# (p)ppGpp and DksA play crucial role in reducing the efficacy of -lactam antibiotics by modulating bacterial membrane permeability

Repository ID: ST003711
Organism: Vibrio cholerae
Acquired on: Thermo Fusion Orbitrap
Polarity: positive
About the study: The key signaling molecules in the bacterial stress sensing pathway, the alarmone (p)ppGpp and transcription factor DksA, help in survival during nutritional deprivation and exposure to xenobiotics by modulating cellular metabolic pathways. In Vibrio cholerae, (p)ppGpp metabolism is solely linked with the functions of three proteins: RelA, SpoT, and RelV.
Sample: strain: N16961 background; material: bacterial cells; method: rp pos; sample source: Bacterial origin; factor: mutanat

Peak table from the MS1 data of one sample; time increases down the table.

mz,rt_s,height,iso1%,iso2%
332.2796,348,4.2e3,-,-
263.1390,350,3.1e4,-,-
113.0598,350,1.6e4,-,-
455.4072,350,7.9e3,-,-
217.1070,350,7.6e3,-,-
285.2789,350,4.0e3,-,-
82.9450,350,4.0e3,-,-
177.0071,350,3.9e3,-,-
393.2978,350,3.6e3,-,-
334.1886,350,3.2e3,-,-
237.0793,352,3.2e4,-,-
102.0915,352,2.7e4,-,-
314.2075,352,2.1e4,-,-
185.0807,352,2.1e4,-,-
556.3217,352,1.4e4,56,-
241.2049,352,6.5e3,-,-
193.0288,352,5.6e3,-,-
165.1638,352,4.5e3,-,-
141.0659,352,4.1e3,-,-
129.0537,352,4.0e3,-,-
115.0388,352,3.8e3,-,-
279.2724,352,3.4e3,-,-
130.1591,354,1.4e4,-,-
305.2687,354,8.9e3,-,-
299.0794,354,7.3e3,-,-
834.0909,354,4.9e3,-,-
223.0966,354,3.1e3,-,-
343.7079,355,2.1e4,29,-
193.1223,355,4.0e3,-,-
181.0840,355,3.8e3,-,-
205.0859,357,1.6e4,-,-
179.1431,357,8.5e3,-,-
117.1023,357,6.1e3,-,-
151.1482,357,6.1e3,-,-
203.1642,357,5.9e3,-,-
227.2370,357,4.5e3,-,-
173.1537,357,4.4e3,-,-
235.1905,357,4.2e3,-,-
298.0820,359,8.9e3,-,-
434.7803,359,7.1e3,-,-
151.0753,359,6.1e3,-,-
430.0886,359,4.5e3,-,-
252.1887,359,4.2e3,-,-
207.1591,359,3.3e3,-,-
421.3223,361,6.6e3,-,-
195.1225,361,5.9e3,-,-
215.2006,361,4.8e3,-,-
344.1818,361,4.7e3,-,-
253.1796,361,3.0e3,-,-
161.0949,362,1.2e4,-,-
102.0093,362,3.4e3,-,-
207.0628,364,3.2e4,-,-
316.2232,364,2.1e4,-,-
238.0790,364,6.4e3,-,-
173.0792,364,4.9e3,-,-
222.1125,364,4.8e3,-,-
391.1089,364,3.3e3,-,-
281.0513,364,3.3e3,-,-
189.1122,364,3.0e3,-,-
283.1752,366,3.5e4,-,-
300.2017,366,3.1e4,-,-
261.1446,366,2.4e4,-,-
429.2710,366,1.2e4,-,-
243.1340,366,1.0e4,-,-
356.0695,366,7.0e3,-,-
159.9692,366,3.4e3,-,-
299.1984,368,4.4e3,-,-
143.9969,368,4.1e3,-,-
289.2374,368,4.0e3,-,-
141.1136,368,2.8e3,-,-
195.1227,370,5.6e3,-,-
211.2057,370,5.3e3,-,-
115.0386,370,5.0e3,-,-
236.2091,370,4.1e3,-,-
220.1777,370,3.7e3,-,-
251.2370,370,3.6e3,-,-
112.0839,370,3.3e3,-,-
143.1067,371,3.2e4,10,-
253.2164,371,9.0e3,-,-
135.0233,371,8.4e3,-,-
173.0288,371,6.0e3,-,-
129.0660,371,4.7e3,-,-
390.1114,371,4.5e3,-,-
218.1832,371,4.2e3,-,-
165.9255,371,3.9e3,-,-
227.1643,373,4.8e3,-,-
345.1949,373,4.3e3,-,-
172.1414,373,4.0e3,-,-
302.1500,375,1.2e4,-,-
183.0992,375,1.0e4,-,-
129.0543,375,5.7e3,-,-
306.2429,375,5.7e3,-,-
216.1288,375,4.5e3,-,-
76.0395,375,4.5e3,-,-
373.0379,377,1.6e4,-,-
519.1390,377,1.2e4,-,-
138.0550,377,1.2e4,-,-
600.1753,377,8.0e3,-,-
105.0398,377,4.3e3,-,-
175.1112,377,3.9e3,-,-
728.2271,377,3.7e3,-,-
167.1067,378,1.6e4,-,-
417.2344,378,1.5e4,-,-
205.0119,378,1.1e4,-,-
166.0863,378,5.3e3,-,-
432.0260,378,4.9e3,-,-
115.0755,380,2.7e4,-,-
217.1799,380,2.3e4,-,-
245.1860,380,1.9e4,-,-
149.9974,380,7.5e3,-,-
187.0965,380,6.9e3,-,-
341.2664,380,5.6e3,-,-
195.1223,380,5.1e3,-,-
203.0591,380,4.3e3,-,-
168.0080,380,3.9e3,-,-
122.0894,380,3.2e3,-,-
141.0659,380,2.8e3,-,-
271.1709,382,2.1e4,-,-
257.1360,382,5.4e3,-,-
104.0708,382,5.3e3,-,-
131.0704,382,4.8e3,-,-
149.9611,382,4.4e3,-,-
234.9462,382,4.4e3,-,-
189.0159,382,4.3e3,-,-
181.0851,382,3.0e3,-,-
213.0006,382,2.8e3,-,-
416.2281,384,1.3e4,-,-
139.1393,384,4.9e3,-,-
193.1223,384,4.2e3,-,-
146.0812,384,4.1e3,-,-
143.0816,384,3.6e3,-,-
178.9638,384,3.4e3,-,-
428.5404,386,2.6e4,-,-
307.1905,386,7.4e3,-,-
391.1090,386,3.8e3,-,-
144.9809,386,3.3e3,-,-
834.0913,387,1.8e4,-,-
439.5625,387,1.2e4,-,-
173.0796,387,4.9e3,-,-
390.1113,387,4.4e3,-,-
129.0545,387,4.4e3,-,-
229.2163,387,4.3e3,-,-
242.2195,387,3.7e3,-,-
165.1639,387,3.7e3,-,-
665.3176,389,1.9e4,-,-
316.2232,389,9.3e3,-,-
340.7028,389,7.3e3,-,-
214.0897,389,6.2e3,-,-
253.2527,389,5.3e3,-,-
159.9692,389,4.8e3,-,-
207.1591,389,4.3e3,-,-
223.0954,389,4.2e3,-,-
159.9823,389,4.0e3,-,-
83.0493,389,3.6e3,-,-
193.0288,389,3.3e3,-,-
195.1227,391,6.9e3,-,-
197.1173,391,5.1e3,-,-
148.9758,393,2.2e4,-,-
169.0860,393,1.2e4,-,-
91.0391,393,9.0e3,-,-
151.0750,393,5.7e3,-,-
212.0530,393,5.2e3,-,-
520.1394,393,5.1e3,-,-
280.0968,393,4.5e3,-,-
302.1445,393,4.2e3,-,-
171.1744,394,4.5e3,-,-
203.1278,394,4.4e3,-,-
201.1122,394,4.3e3,-,-
292.2201,394,4.2e3,-,-
288.1918,396,1.7e4,-,-
360.2131,396,1.3e4,-,-
150.0060,396,5.3e3,-,-
220.1777,396,5.1e3,-,-
448.5763,396,4.9e3,-,-
203.1067,396,4.5e3,-,-
305.2518,396,4.0e3,-,-
194.1468,396,3.6e3,-,-
255.2683,396,3.4e3,-,-
116.1071,398,8.8e3,-,-
225.1097,398,3.8e3,-,-
284.9286,398,3.5e3,-,-
157.1224,400,3.1e4,-,-
181.0288,400,1.5e4,-,-
320.1630,400,8.0e3,-,-
250.9031,400,7.5e3,-,-
86.0602,400,6.1e3,-,-
449.1216,400,5.4e3,-,-
191.0679,400,5.3e3,-,-
241.2275,400,4.4e3,-,-
110.0602,400,3.4e3,-,-
193.0836,401,6.4e3,-,-
110.1046,401,4.4e3,-,-
464.1306,401,3.8e3,-,-
279.2725,401,3.5e3,-,-
139.0754,403,2.1e4,-,-
183.0628,403,8.7e3,-,-
148.9757,405,1.9e4,-,-
621.8419,405,1.7e4,78,-
143.0703,405,1.4e4,-,-
151.0749,405,7.9e3,-,-
125.1326,405,6.2e3,-,-
332.2797,405,4.6e3,-,-
252.1887,405,4.5e3,-,-
237.1853,405,4.4e3,-,-
348.2134,407,3.5e4,59,-
521.8168,407,2.2e4,-,-
217.1071,407,8.6e3,-,-
241.2049,407,6.0e3,-,-
115.0382,407,4.6e3,-,-
594.1583,407,4.5e3,-,-
387.0963,407,4.4e3,-,-
376.2596,407,4.4e3,-,-
143.0816,407,3.9e3,-,-
377.2241,409,3.4e4,66,-
394.2332,409,1.7e4,-,-
181.0407,409,9.1e3,-,-
226.1591,409,6.1e3,-,-
165.0523,409,6.1e3,-,-
171.0629,409,4.3e3,-,-
162.9914,410,3.4e4,-,-
171.0992,410,3.3e4,-,-
565.3325,410,1.4e4,-,-
256.2353,410,1.0e4,-,-
259.2268,410,7.8e3,-,-
159.0587,410,5.5e3,-,-
143.9969,410,4.5e3,-,-
95.0605,410,4.0e3,-,-
250.2013,410,3.9e3,-,-
187.0714,410,3.7e3,-,-
308.8616,410,3.5e3,-,-
463.2552,412,2.8e4,-,-
125.0598,412,1.4e4,-,-
223.2057,412,1.3e4,-,-
593.1579,412,8.9e3,-,-
113.0190,412,6.4e3,-,-
227.1643,412,5.2e3,-,-
134.0380,412,4.6e3,-,-
242.2196,412,4.2e3,-,-
346.1974,414,1.7e4,-,-
167.1066,414,1.5e4,-,-
479.1433,414,7.8e3,-,-
149.1326,414,6.6e3,-,-
172.1413,414,5.4e3,-,-
104.0707,414,5.3e3,-,-
244.8861,414,4.8e3,-,-
119.0704,414,4.4e3,-,-
223.0943,414,4.3e3,-,-
122.0894,414,4.0e3,-,-
160.0969,414,3.1e3,-,-
328.2231,416,2.9e4,-,-
385.2447,416,1.6e4,-,-
333.3000,416,1.5e4,-,-
613.2829,416,1.1e4,-,-
153.0068,416,4.9e3,-,-
164.1363,416,4.2e3,-,-
359.2289,417,2.8e4,-,-
241.2162,417,2.1e4,-,-
292.2847,417,2.0e4,-,-
148.9757,417,1.9e4,-,-
195.0877,417,1.6e4,-,-
195.0628,417,5.9e3,-,-
241.1799,417,5.5e3,-,-
81.0530,417,5.0e3,-,-
181.0020,417,4.9e3,-,-
168.0080,417,4.5e3,-,-
179.1052,417,4.5e3,-,-
289.2374,417,4.1e3,-,-
71.9520,417,4.0e3,-,-
157.0261,419,5.3e3,-,-
225.1473,419,3.6e3,-,-
277.0959,419,3.4e3,-,-
245.1861,421,2.6e4,-,-
135.0441,421,1.5e4,-,-
136.1050,421,6.4e3,-,-
163.1482,421,5.7e3,-,-
243.1956,421,4.9e3,-,-
129.0545,421,4.6e3,-,-
144.9483,421,4.3e3,-,-
360.1954,423,1.3e4,-,-
207.0992,423,8.3e3,-,-
153.0528,423,6.4e3,-,-
118.0500,423,5.0e3,-,-
217.8671,423,4.8e3,-,-
292.2200,423,4.4e3,-,-
144.1020,423,3.9e3,-,-
169.1223,425,1.5e4,-,-
167.0679,425,8.0e3,-,-
241.2046,425,5.8e3,-,-
145.0496,425,5.4e3,-,-
158.9631,425,4.3e3,-,-
179.1067,425,3.3e3,-,-
209.1149,426,2.6e4,-,-
372.3191,426,7.1e3,-,-
208.1777,426,7.0e3,-,-
237.1852,426,5.3e3,-,-
145.0860,426,4.6e3,-,-
253.2527,426,4.3e3,-,-
100.0395,426,4.0e3,-,-
252.1887,426,3.4e3,-,-
343.7047,428,1.5e4,-,-
342.2388,428,6.4e3,-,-
195.1226,428,5.8e3,-,-
137.0296,428,5.4e3,-,-
201.1486,430,8.8e3,-,-
271.1152,430,8.2e3,-,-
299.1264,430,8.0e3,-,-
501.5873,430,6.4e3,-,-
277.9220,430,6.0e3,-,-
215.1281,430,3.2e3,-,-
127.0755,432,2.9e4,-,-
185.0808,432,8.8e3,-,-
151.9746,432,5.5e3,-,-
313.1987,432,5.0e3,-,-
194.1468,432,4.4e3,-,-
165.1387,432,4.3e3,-,-
216.1288,432,4.2e3,-,-
478.1461,433,1.0e4,-,-
399.2602,433,6.6e3,-,-
128.1071,433,6.2e3,-,-
597.6781,433,5.1e3,-,-
126.0551,433,4.5e3,-,-
225.1477,433,3.4e3,-,-
347.1239,435,3.7e4,-,-
171.1016,435,8.6e3,-,-
235.0941,435,7.6e3,-,-
255.1955,435,5.1e3,-,-
146.0812,435,4.5e3,-,-
77.0599,435,4.4e3,-,-
131.0704,435,3.6e3,-,-
237.1461,435,3.4e3,-,-
159.1129,435,3.2e3,-,-
175.1114,435,3.2e3,-,-
279.1704,437,2.7e4,-,-
236.6784,437,8.9e3,-,-
308.8617,437,6.7e3,-,-
345.1950,437,4.5e3,-,-
103.0060,437,3.9e3,-,-
528.3030,439,1.4e4,-,-
205.0858,439,1.2e4,-,-
795.3415,439,1.1e4,-,-
380.1817,439,9.5e3,-,-
431.2502,439,5.3e3,-,-
156.1464,439,5.1e3,-,-
299.0618,439,4.5e3,-,-
220.1777,439,4.1e3,-,-
257.2112,439,3.8e3,-,-
593.8435,440,7.0e3,-,-
251.2007,440,4.9e3,-,-
165.9255,440,4.7e3,-,-
168.0080,440,4.1e3,-,-
277.2139,440,3.9e3,-,-
203.0591,440,3.3e3,-,-
129.0911,442,1.8e4,-,-
215.1642,442,1.5e4,-,-
109.0761,442,9.5e3,-,-
139.0503,442,5.8e3,-,-
393.2977,442,4.9e3,-,-
102.0093,442,4.4e3,-,-
145.1224,442,4.1e3,-,-
243.1956,442,3.9e3,-,-
225.1483,442,3.8e3,-,-
158.0125,442,3.8e3,-,-
148.9758,444,1.8e4,-,-
213.0733,444,1.1e4,-,-
469.0991,444,7.1e3,-,-
116.0166,444,6.2e3,-,-
225.1120,444,5.6e3,-,-
730.2431,444,4.9e3,-,-
215.1431,444,4.7e3,-,-
118.0945,444,4.6e3,-,-
167.0227,444,4.4e3,-,-
239.0762,444,3.9e3,-,-
152.0165,444,3.9e3,-,-
330.2388,446,1.8e4,-,-
193.1223,446,4.5e3,-,-
329.8639,446,3.8e3,-,-
217.1071,448,2.8e4,-,-
714.8577,448,1.7e4,-,-
205.0859,448,1.3e4,-,-
81.0172,448,5.6e3,-,-
229.1799,448,5.0e3,-,-
138.9895,448,4.9e3,-,-
223.0955,448,3.9e3,-,-
392.2879,448,3.8e3,-,-
118.0686,449,8.3e3,-,-
217.0472,449,6.7e3,-,-
279.1203,449,6.5e3,-,-
161.0961,449,5.5e3,-,-
172.9787,449,4.9e3,-,-
490.2695,451,2.6e4,-,-
182.0812,451,9.1e3,-,-
109.0649,451,8.6e3,-,-
195.0653,451,4.7e3,-,-
279.2724,451,4.2e3,-,-
185.1901,451,4.0e3,-,-
435.2954,451,3.8e3,-,-
194.1468,451,3.7e3,-,-
477.1464,453,3.2e4,-,-
302.2075,453,1.9e4,-,-
171.1013,453,7.9e3,-,-
